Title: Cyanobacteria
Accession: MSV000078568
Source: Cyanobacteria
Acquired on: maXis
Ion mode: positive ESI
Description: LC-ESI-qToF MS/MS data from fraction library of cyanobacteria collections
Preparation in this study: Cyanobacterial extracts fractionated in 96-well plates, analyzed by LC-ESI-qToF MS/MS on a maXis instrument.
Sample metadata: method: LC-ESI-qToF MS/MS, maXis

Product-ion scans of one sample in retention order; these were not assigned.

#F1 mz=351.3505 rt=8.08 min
349.245[28]
349.180[14]
313.182[14]
303.188[12]
222.113[14]
221.113[100]
200.115[12]
175.144[12]
161.097[13]
150.100[13]

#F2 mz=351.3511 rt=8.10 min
349.181[16]
348.732[10]
313.174[12]
228.173[10]
222.116[25]
221.114[100]
207.098[11]
195.104[14]
169.098[13]
137.095[11]

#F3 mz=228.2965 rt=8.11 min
225.138[56]
217.011[100]
203.133[56]
203.023[59]
198.116[69]
191.148[73]
187.962[72]
173.080[71]
163.066[65]
137.030[56]

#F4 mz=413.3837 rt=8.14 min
411.250[52]
395.252[27]
368.229[21]
367.222[100]
366.203[21]
349.210[21]
337.231[26]
326.219[74]
285.183[35]
165.050[38]

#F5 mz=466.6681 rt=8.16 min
418.164[39]
388.252[53]
387.252[100]
369.295[34]
369.238[37]
336.201[36]
269.264[37]
269.107[38]
235.140[34]
133.101[33]

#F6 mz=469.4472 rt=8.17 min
467.538[82]
467.303[20]
466.542[100]
460.271[20]
386.208[24]
371.237[21]
317.205[20]
314.227[23]
310.240[28]
149.129[23]

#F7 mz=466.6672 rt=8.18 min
432.161[52]
425.493[54]
395.125[51]
388.249[73]
387.255[100]
351.698[47]
275.108[47]
264.923[51]
171.139[75]
115.015[56]

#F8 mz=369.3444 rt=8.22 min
367.221[15]
346.236[8]
345.237[29]
329.233[11]
328.230[28]
327.230[100]
309.220[15]
235.912[8]
190.071[8]
117.069[11]

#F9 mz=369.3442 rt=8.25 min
367.223[5]
346.239[7]
345.239[8]
329.237[15]
328.234[23]
327.228[100]
309.221[4]
255.212[4]
159.120[4]
157.099[4]

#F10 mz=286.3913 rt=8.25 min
284.295[77]
284.246[60]
269.297[55]
259.245[100]
249.113[78]
218.108[54]
213.162[57]
207.135[54]
107.099[61]
90.122[66]

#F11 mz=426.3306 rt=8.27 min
424.260[47]
359.141[34]
330.192[29]
329.194[65]
302.166[39]
232.100[51]
225.129[29]
223.095[84]
184.070[64]
105.069[100]

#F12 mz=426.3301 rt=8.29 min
424.260[44]
424.144[18]
423.288[23]
381.223[19]
301.154[48]
259.134[17]
232.101[54]
223.097[100]
193.079[33]
105.069[46]

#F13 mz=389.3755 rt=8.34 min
387.186[17]
371.253[17]
301.177[62]
277.178[18]
275.169[17]
261.179[20]
260.175[100]
258.158[22]
219.136[26]
219.097[16]

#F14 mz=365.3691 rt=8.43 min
347.255[16]
291.192[6]
264.164[23]
263.161[100]
251.162[6]
237.147[9]
222.158[19]
221.149[6]
149.092[15]
123.040[8]

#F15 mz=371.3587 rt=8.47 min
369.241[100]
368.437[7]
327.762[8]
325.234[7]
316.178[8]
255.181[9]
215.105[11]
137.096[8]
128.058[8]
107.090[8]

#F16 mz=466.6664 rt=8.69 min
447.412[68]
444.240[59]
399.211[100]
330.934[59]
309.882[63]
291.118[61]
271.207[70]
262.921[87]
215.165[59]
194.098[76]

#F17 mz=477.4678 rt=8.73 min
475.795[56]
475.313[100]
474.294[57]
445.663[62]
437.867[64]
362.300[60]
324.658[62]
313.226[59]
304.229[61]
191.044[72]

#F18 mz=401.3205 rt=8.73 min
399.286[14]
399.211[100]
399.163[12]
362.118[17]
302.204[11]
291.318[13]
227.069[11]
170.114[14]
133.098[11]
130.155[11]

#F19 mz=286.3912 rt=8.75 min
284.331[100]
284.301[27]
277.172[44]
266.194[31]
243.162[39]
238.149[32]
220.939[27]
191.041[29]
182.072[39]
133.105[36]

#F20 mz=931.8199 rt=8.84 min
514.309[56]
397.238[50]
363.193[55]
329.172[70]
327.185[64]
295.127[70]
245.118[77]
229.117[100]
191.109[62]
161.056[84]

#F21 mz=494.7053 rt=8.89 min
492.302[90]
460.337[93]
438.273[81]
331.146[80]
243.142[78]
229.204[85]
220.928[78]
157.100[78]
153.068[92]
125.134[100]

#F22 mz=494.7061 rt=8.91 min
439.327[52]
390.142[55]
297.221[100]
288.919[92]
262.154[58]
248.128[50]
230.900[50]
226.955[51]
208.094[55]
141.071[51]

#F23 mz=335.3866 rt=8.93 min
333.278[82]
333.235[70]
333.205[100]
333.132[62]
303.234[80]
284.169[57]
211.098[57]
193.118[58]
191.088[56]
188.071[57]

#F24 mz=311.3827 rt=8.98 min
267.271[100]
194.193[33]
151.149[31]
149.132[26]
137.135[42]
125.091[34]
123.114[27]
111.116[24]
110.105[30]
109.099[26]

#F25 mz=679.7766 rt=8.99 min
677.437[11]
677.362[8]
466.537[6]
427.211[5]
352.293[29]
351.287[100]
342.257[6]
339.279[9]
303.261[6]
302.265[7]

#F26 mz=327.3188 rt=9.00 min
294.285[88]
288.034[84]
287.317[97]
284.269[95]
284.173[98]
185.138[100]
141.128[84]
121.104[100]
119.082[86]
111.118[90]

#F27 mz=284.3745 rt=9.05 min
265.251[49]
247.242[100]
181.187[31]
181.154[41]
177.162[35]
167.140[31]
136.116[43]
135.117[59]
111.080[58]
107.085[39]

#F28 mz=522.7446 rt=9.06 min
520.560[100]
457.199[91]
406.274[87]
391.242[96]
327.235[98]
320.867[100]
302.227[82]
291.159[85]
279.023[93]
154.069[82]

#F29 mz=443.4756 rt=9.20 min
441.317[47]
427.331[36]
384.305[36]
383.291[100]
323.234[34]
283.175[41]
242.924[57]
175.141[41]
145.101[36]
109.063[59]

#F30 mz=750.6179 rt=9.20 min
732.546[10]
712.384[17]
711.378[48]
710.388[23]
709.379[100]
709.123[12]
695.352[10]
487.193[10]
174.869[10]
105.071[10]

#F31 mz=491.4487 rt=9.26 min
392.228[82]
373.212[68]
298.827[100]
293.249[66]
244.901[71]
235.120[73]
177.123[94]
149.057[68]
131.050[69]
117.086[66]

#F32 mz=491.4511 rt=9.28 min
489.811[67]
458.315[59]
444.196[63]
420.889[100]
354.241[68]
336.809[59]
216.914[73]
189.127[65]
159.114[67]
147.117[61]

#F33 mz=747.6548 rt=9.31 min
745.452[16]
711.378[33]
710.385[32]
709.378[100]
653.325[11]
477.218[11]
432.204[10]
313.217[12]
184.071[10]
121.100[10]

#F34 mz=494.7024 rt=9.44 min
492.543[48]
327.750[48]
315.173[82]
270.335[58]
242.284[60]
237.133[100]
226.967[45]
222.111[52]
162.910[57]
151.035[54]

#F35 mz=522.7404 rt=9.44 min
492.878[80]
479.272[100]
456.882[85]
349.096[82]
329.209[84]
320.857[95]
211.036[89]
187.073[78]
184.880[91]
150.065[100]

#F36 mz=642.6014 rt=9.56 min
640.425[100]
639.927[69]
604.843[82]
510.893[78]
392.240[79]
283.273[93]
214.150[67]
209.095[67]
200.957[88]
175.114[88]

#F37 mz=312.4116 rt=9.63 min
310.305[100]
310.270[71]
273.153[76]
231.134[84]
226.169[71]
190.164[66]
186.991[71]
159.110[94]
135.049[68]
106.950[73]

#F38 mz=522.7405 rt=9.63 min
520.846[57]
489.307[56]
479.365[100]
461.330[60]
459.285[62]
457.270[57]
385.184[71]
265.194[62]
235.792[58]
178.124[60]

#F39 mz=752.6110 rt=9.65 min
734.510[10]
713.388[8]
712.384[28]
711.377[51]
710.379[61]
709.379[100]
695.357[14]
694.374[11]
693.350[10]
623.354[7]

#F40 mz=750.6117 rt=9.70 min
712.378[32]
711.381[65]
710.388[32]
709.381[100]
707.768[10]
632.453[9]
550.852[8]
486.253[8]
226.953[13]
221.116[8]

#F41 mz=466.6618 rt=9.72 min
465.159[83]
446.778[66]
415.179[64]
260.072[65]
246.921[78]
242.285[100]
222.058[64]
219.105[73]
183.009[73]
134.068[65]

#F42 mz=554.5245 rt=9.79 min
552.369[45]
551.628[100]
551.362[43]
539.297[36]
421.897[34]
417.231[36]
352.900[55]
272.198[38]
232.131[36]
113.063[41]

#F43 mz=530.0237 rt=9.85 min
527.375[67]
527.335[53]
527.303[49]
522.373[100]
521.367[79]
493.272[85]
442.884[60]
290.796[49]
254.147[65]
165.082[51]

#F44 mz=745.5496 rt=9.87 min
709.380[100]
642.401[10]
641.276[25]
640.272[28]
495.384[10]
480.182[11]
472.907[14]
369.216[10]
173.098[11]
158.961[21]

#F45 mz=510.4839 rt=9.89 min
508.574[100]
508.363[18]
507.878[20]
499.880[16]
499.352[20]
358.775[15]
329.239[15]
296.867[15]
257.275[15]
242.929[13]

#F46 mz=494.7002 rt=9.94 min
492.548[23]
453.789[25]
357.144[22]
318.794[21]
297.990[22]
286.199[19]
275.190[20]
246.784[20]
245.077[21]
226.950[100]

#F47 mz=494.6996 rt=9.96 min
492.545[34]
461.320[31]
382.070[32]
375.783[28]
362.925[28]
291.906[28]
290.938[33]
243.289[33]
242.282[45]
226.951[100]

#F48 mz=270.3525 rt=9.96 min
268.122[54]
252.266[52]
251.199[100]
234.764[70]
224.234[51]
208.135[90]
204.067[58]
203.059[52]
122.057[55]

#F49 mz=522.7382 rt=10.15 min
521.202[50]
520.577[100]
471.707[39]
361.176[40]
320.860[49]
278.226[43]
185.886[39]
184.886[62]
127.144[39]
109.070[45]

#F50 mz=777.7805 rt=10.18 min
751.018[29]
717.624[29]
603.324[30]
413.266[100]
393.306[36]
387.289[36]
362.911[32]
359.688[33]
306.194[34]
226.950[46]

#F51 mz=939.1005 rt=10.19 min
904.650[7]
506.300[7]
473.910[7]
468.547[8]
467.535[31]
466.536[100]
454.349[6]
293.136[9]
226.954[13]
158.959[8]

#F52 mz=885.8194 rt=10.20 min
821.591[6]
609.263[7]
497.303[16]
496.574[5]
496.302[34]
495.569[27]
495.300[100]
494.564[73]
414.270[15]
413.266[45]

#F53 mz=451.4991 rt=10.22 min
449.503[5]
414.266[14]
413.266[100]
413.020[5]
382.828[5]
328.134[5]
313.171[5]
296.085[6]
254.163[5]
226.948[7]

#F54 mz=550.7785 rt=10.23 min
548.839[67]
521.282[59]
511.294[69]
509.284[100]
413.265[86]
305.139[59]
280.204[64]
232.133[58]
184.893[63]
175.085[82]

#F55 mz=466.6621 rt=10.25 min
426.133[75]
381.315[75]
283.183[78]
277.327[75]
263.922[75]
242.289[100]
240.281[98]
235.133[74]
149.868[75]
148.112[75]

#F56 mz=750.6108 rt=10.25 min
712.380[19]
711.481[9]
711.385[43]
710.387[47]
709.380[100]
693.360[13]
693.321[10]
413.261[9]
379.917[10]
230.131[8]

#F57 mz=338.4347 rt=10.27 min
323.319[31]
321.315[100]
267.262[28]
241.180[30]
240.234[32]
219.179[30]
184.164[29]
167.177[27]
135.003[32]
125.092[29]

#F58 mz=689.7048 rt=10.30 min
687.688[46]
687.444[53]
686.450[100]
673.436[42]
646.452[46]
594.499[48]
551.968[43]
226.954[57]
221.137[50]
173.158[47]

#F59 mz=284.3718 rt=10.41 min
282.280[92]
243.879[77]
243.134[87]
243.066[100]
239.160[83]
219.144[75]
211.014[97]
186.994[92]
172.980[75]
100.997[90]

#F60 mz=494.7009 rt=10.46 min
492.551[21]
474.335[17]
469.019[22]
430.912[17]
362.926[18]
270.310[19]
226.951[100]
193.156[18]
158.965[20]
147.116[17]

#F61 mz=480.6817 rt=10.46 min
465.341[57]
449.080[62]
441.293[100]
413.263[64]
386.366[70]
384.272[55]
296.919[59]
240.168[62]
226.946[70]
193.090[57]

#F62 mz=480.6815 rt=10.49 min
457.816[66]
452.146[100]
442.301[100]
441.310[78]
372.159[73]
355.275[66]
271.214[66]
256.256[78]
254.276[66]
212.093[66]

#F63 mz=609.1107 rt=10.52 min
607.363[67]
605.437[100]
472.899[93]
346.792[66]
303.238[63]
272.214[87]
260.137[73]
226.951[85]
184.899[65]
145.121[63]

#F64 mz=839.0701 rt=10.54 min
837.563[18]
702.870[16]
634.883[39]
566.881[23]
498.898[15]
430.915[20]
362.936[19]
294.935[15]
226.950[100]
158.965[20]

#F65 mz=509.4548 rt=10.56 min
507.792[30]
507.569[32]
507.309[100]
441.294[46]
371.153[48]
327.214[35]
306.895[40]
226.949[46]
190.897[28]
155.117[30]

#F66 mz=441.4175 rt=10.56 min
439.352[52]
439.274[80]
380.387[48]
370.229[54]
346.795[54]
226.950[62]
213.163[53]
202.152[48]
158.966[100]
138.032[56]

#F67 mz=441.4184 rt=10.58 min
439.279[53]
427.354[31]
389.720[45]
383.210[34]
371.160[67]
357.155[31]
323.200[30]
315.153[100]
281.117[32]
226.951[39]

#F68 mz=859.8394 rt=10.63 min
516.380[5]
443.298[5]
442.299[31]
441.297[100]
439.157[8]
362.958[5]
320.866[5]
316.185[5]
316.157[8]
226.951[11]

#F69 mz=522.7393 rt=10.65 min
520.578[100]
519.803[63]
441.296[57]
388.854[70]
320.860[86]
270.314[57]
252.872[61]
233.111[52]
184.886[75]
179.106[79]

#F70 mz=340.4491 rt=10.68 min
338.336[100]
307.969[45]
299.304[45]
298.306[44]
273.128[44]
268.311[43]
225.225[42]
203.111[46]
145.095[48]
134.999[53]

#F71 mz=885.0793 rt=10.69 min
883.567[11]
779.882[10]
567.884[10]
468.547[13]
467.538[35]
466.537[100]
441.293[12]
381.060[9]
240.905[10]
226.948[26]

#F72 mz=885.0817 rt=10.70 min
495.566[14]
468.533[14]
467.538[27]
466.536[100]
441.297[15]
382.191[11]
362.926[15]
337.111[11]
255.153[11]
226.952[16]

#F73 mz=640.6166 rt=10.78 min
638.655[100]
638.457[96]
637.392[81]
603.383[86]
371.164[91]
301.169[77]
223.128[89]
205.070[74]
191.068[86]
155.102[91]

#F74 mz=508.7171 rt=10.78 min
493.570[15]
464.526[18]
442.297[43]
441.299[100]
441.206[15]
406.199[20]
402.051[16]
373.219[16]
371.161[27]
240.269[16]

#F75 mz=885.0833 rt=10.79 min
881.595[14]
701.440[10]
608.296[10]
469.277[8]
467.537[46]
466.533[100]
441.296[13]
320.852[10]
294.943[9]
226.948[22]

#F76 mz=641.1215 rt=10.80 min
639.407[96]
638.925[67]
637.965[73]
507.370[65]
378.888[68]
241.121[67]
226.950[89]
197.112[65]
185.137[80]
158.964[100]

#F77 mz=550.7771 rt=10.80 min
548.356[75]
525.276[80]
490.308[80]
466.552[78]
357.156[78]
352.796[100]
349.191[75]
201.071[90]
144.007[80]
111.079[85]

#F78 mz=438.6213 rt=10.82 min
418.320[63]
371.161[100]
327.058[65]
315.152[86]
299.069[65]
258.305[74]
242.277[93]
222.970[63]
214.259[68]
194.120[63]

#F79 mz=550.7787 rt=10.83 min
547.452[69]
531.846[66]
511.408[67]
461.032[70]
441.300[100]
412.973[66]
307.229[82]
299.348[87]
263.089[67]
228.146[66]

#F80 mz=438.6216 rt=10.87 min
436.526[38]
372.167[44]
371.163[100]
315.169[39]
314.217[30]
308.127[29]
297.750[43]
243.290[32]
234.161[29]
168.201[29]

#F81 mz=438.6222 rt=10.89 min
436.292[47]
427.014[34]
407.801[35]
371.162[100]
346.793[35]
331.171[34]
315.155[54]
278.326[35]
274.069[33]
156.128[36]

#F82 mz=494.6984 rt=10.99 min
492.553[11]
471.794[10]
456.312[17]
455.313[100]
453.776[10]
430.904[12]
362.939[17]
270.317[12]
226.953[72]
158.964[22]

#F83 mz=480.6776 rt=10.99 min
447.071[10]
442.303[27]
441.299[100]
418.322[10]
395.784[11]
380.394[10]
367.190[11]
325.809[11]
228.231[9]
226.953[19]

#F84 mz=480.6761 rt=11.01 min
467.369[18]
465.263[15]
443.302[16]
441.297[100]
413.280[16]
270.302[13]
256.263[32]
229.231[26]
184.063[14]
141.159[17]

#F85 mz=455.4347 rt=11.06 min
413.265[79]
378.385[76]
357.959[70]
329.183[63]
314.715[75]
290.889[66]
275.132[100]
273.902[79]
264.946[65]
175.018[69]

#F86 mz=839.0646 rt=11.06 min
703.889[11]
702.866[39]
569.443[11]
566.883[15]
430.908[22]
362.926[21]
294.939[14]
227.970[12]
226.951[100]
158.964[15]

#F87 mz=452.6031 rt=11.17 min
450.302[57]
450.238[100]
409.457[58]
386.180[59]
371.931[59]
313.927[59]
253.864[57]
229.232[65]
226.962[59]
188.982[64]

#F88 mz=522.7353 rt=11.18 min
520.582[57]
498.951[45]
482.316[36]
480.513[43]
455.314[91]
412.192[38]
328.361[34]
320.869[52]
271.317[71]
270.314[100]

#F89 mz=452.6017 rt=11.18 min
450.529[58]
450.252[92]
385.117[60]
365.176[58]
319.931[57]
260.040[73]
259.023[57]
252.882[69]
228.229[100]
216.918[88]

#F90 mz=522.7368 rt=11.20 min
520.576[94]
520.545[35]
520.318[41]
500.840[27]
489.310[26]
480.512[33]
456.309[48]
455.314[100]
270.314[68]
226.943[36]

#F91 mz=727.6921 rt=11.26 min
688.450[11]
686.439[24]
685.435[100]
613.794[11]
589.476[11]
275.185[12]
252.870[13]
242.227[12]
226.951[25]
215.137[12]

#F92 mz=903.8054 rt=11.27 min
702.865[33]
634.872[30]
626.269[36]
625.264[86]
607.254[43]
566.255[34]
565.243[62]
539.258[31]
538.259[100]
226.950[86]

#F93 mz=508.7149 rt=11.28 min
469.325[100]
405.303[67]
373.205[79]
371.160[77]
294.955[73]
287.309[61]
268.300[61]
250.983[63]
226.959[72]
206.083[60]

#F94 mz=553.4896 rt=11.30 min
551.630[6]
551.351[5]
550.627[14]
499.283[8]
498.282[38]
497.279[100]
442.217[4]
441.215[5]

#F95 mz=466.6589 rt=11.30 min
464.299[86]
463.306[49]
430.910[48]
407.275[58]
367.078[48]
353.683[46]
349.336[48]
242.285[100]
240.228[43]
179.005[50]

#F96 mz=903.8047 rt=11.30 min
626.269[40]
625.261[100]
608.258[22]
607.247[32]
565.247[69]
539.256[25]
538.254[59]
537.250[34]
503.244[45]
226.950[54]

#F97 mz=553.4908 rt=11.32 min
551.631[12]
551.351[5]
550.625[18]
499.283[6]
498.283[28]
497.278[100]
441.211[7]

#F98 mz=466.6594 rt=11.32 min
464.566[38]
463.768[36]
432.225[50]
408.192[50]
397.202[37]
270.300[45]
266.954[39]
242.285[100]
214.253[56]
158.958[48]

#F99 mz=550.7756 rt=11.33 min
518.853[10]
498.279[42]
497.276[100]
497.181[9]
481.252[13]
469.330[10]
465.518[15]
459.539[9]
441.216[9]
268.307[9]

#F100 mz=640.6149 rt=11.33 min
638.474[69]
507.127[88]
463.318[87]
386.229[78]
371.161[95]
284.271[82]
226.948[75]
200.947[100]
158.971[70]
122.106[87]

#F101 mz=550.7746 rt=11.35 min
548.343[17]
497.277[100]
496.832[16]
470.328[17]
385.187[17]
385.144[19]
314.730[20]
298.347[29]
288.907[17]
158.963[18]

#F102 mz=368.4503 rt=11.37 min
366.137[11]
327.344[19]
326.342[96]
324.330[13]
312.331[13]
308.331[42]
283.319[35]
282.781[11]
282.314[100]
268.299[10]

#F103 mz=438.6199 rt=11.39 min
407.256[47]
372.817[42]
372.210[52]
371.162[100]
286.298[41]
248.872[47]
231.081[44]
226.945[44]
175.986[41]
149.981[46]

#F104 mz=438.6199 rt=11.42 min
394.936[44]
374.127[69]
371.164[100]
315.163[43]
303.748[66]
270.317[46]
256.272[57]
245.059[41]
242.286[41]
226.961[50]

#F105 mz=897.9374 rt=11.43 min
625.264[82]
607.255[27]
581.272[18]
566.253[19]
565.240[100]
538.257[82]
537.248[39]
521.254[18]
503.240[18]
226.950[22]

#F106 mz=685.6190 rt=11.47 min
685.609[31]
683.436[100]
682.608[28]
645.631[32]
609.905[36]
497.293[31]
469.349[38]
294.942[30]
226.950[38]
158.962[28]

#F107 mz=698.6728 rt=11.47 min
696.659[24]
695.510[13]
634.874[19]
566.882[32]
498.898[20]
430.910[44]
362.929[18]
355.164[12]
226.952[100]
158.965[14]

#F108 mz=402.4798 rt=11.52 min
386.873[45]
334.224[45]
333.179[42]
258.745[41]
200.954[43]
197.980[38]
150.092[100]
133.085[46]
132.083[45]
107.081[39]

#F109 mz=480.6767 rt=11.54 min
457.454[64]
447.060[67]
441.309[100]
441.247[67]
357.076[59]
338.349[76]
256.270[59]
228.266[63]
158.966[61]
155.967[74]

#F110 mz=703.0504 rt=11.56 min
701.400[24]
699.979[12]
699.478[23]
669.466[11]
566.885[14]
498.897[22]
430.913[100]
362.924[25]
226.951[68]
158.964[21]

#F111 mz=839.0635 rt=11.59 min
774.545[10]
702.866[24]
634.877[14]
566.899[19]
430.912[22]
362.925[17]
294.935[12]
265.949[12]
226.951[100]
158.963[16]

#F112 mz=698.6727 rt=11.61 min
696.018[18]
668.079[15]
634.873[22]
566.897[37]
430.914[41]
399.222[15]
362.928[30]
292.294[23]
226.951[100]
158.963[23]

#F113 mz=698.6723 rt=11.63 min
696.001[15]
634.878[16]
566.888[56]
563.493[16]
498.901[39]
430.913[100]
362.928[23]
311.290[26]
226.952[87]
158.965[16]

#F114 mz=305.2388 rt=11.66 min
303.157[100]
302.964[41]
302.139[36]
235.116[44]
226.180[43]
180.152[42]
172.080[40]
158.961[52]
109.906[51]
91.054[40]

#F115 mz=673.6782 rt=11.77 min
671.480[45]
670.600[57]
670.463[65]
669.965[81]
669.457[65]
445.293[81]
435.159[44]
404.926[54]
362.919[43]
226.949[100]

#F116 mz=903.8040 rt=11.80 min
885.546[38]
770.852[47]
634.879[33]
626.262[43]
625.268[87]
566.886[28]
565.243[37]
538.258[70]
430.911[43]
226.951[100]

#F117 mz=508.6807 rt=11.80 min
506.534[39]
397.231[41]
373.790[46]
371.172[64]
354.377[38]
349.178[40]
324.890[38]
284.301[58]
256.268[100]
226.951[39]

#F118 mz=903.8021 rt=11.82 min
770.857[29]
634.880[36]
626.262[24]
625.262[72]
566.250[23]
565.252[33]
539.261[24]
538.252[36]
362.923[39]
226.949[100]
